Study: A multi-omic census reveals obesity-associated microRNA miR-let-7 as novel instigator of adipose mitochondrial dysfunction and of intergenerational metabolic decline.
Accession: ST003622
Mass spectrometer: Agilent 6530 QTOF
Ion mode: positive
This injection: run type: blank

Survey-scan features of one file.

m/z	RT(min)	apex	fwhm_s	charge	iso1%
139.966	1.84	2.0e3	7	-	-
159.005	1.84	2.5e3	14	-	-
287.890	1.84	8.4e2	4	-	-
123.056	1.85	1.0e3	6	-	-
180.988	1.86	1.4e3	7	-	-
694.139	1.86	9.9e2	11	-	-
142.088	1.86	8.7e2	3	-	-
200.995	1.86	8.4e2	3	-	-
348.143	1.86	8.0e2	2	-	-
96.962	1.86	1.1e3	24	-	-
247.945	1.86	9.1e2	3	-	-
236.941	1.86	8.0e2	3	-	-
198.001	1.87	1.3e3	16	-	-
151.094	1.87	8.9e2	9	-	-
180.991	1.88	1.5e3	8	-	-
199.990	1.88	8.8e2	6	-	-
159.969	1.88	1.2e3	7	-	-
217.104	1.88	7.9e2	8	-	-
184.987	1.89	1.7e3	2	-	-
156.137	1.89	2.6e3	3	-	-
234.997	1.89	7.9e2	3	-	-
143.995	1.90	9.1e2	6	-	-
287.892	1.90	9.0e2	2	-	-
88.981	1.90	8.5e2	35	-	-
100.935	1.90	8.1e2	5	-	-
138.963	1.90	7.6e2	2	-	-
156.046	1.91	1.0e3	3	-	-
156.972	1.91	8.9e2	2	-	-
200.088	1.91	2.2e3	3	-	-
158.077	1.93	2.8e3	3	-	-
203.007	1.93	1.5e3	2	-	-
198.073	1.93	2.9e3	3	-	-
100.156	1.93	1.1e3	10	-	-
173.078	1.94	1.5e3	44	-	-
167.012	1.94	3.1e3	107	-	-
257.967	1.95	1.7e3	14	-	-
89.007	1.95	9.0e2	23	-	-
60.047	1.95	1.5e3	22	-	-
178.124	1.95	1.1e3	3	-	-
193.930	1.95	1.1e3	4	-	-
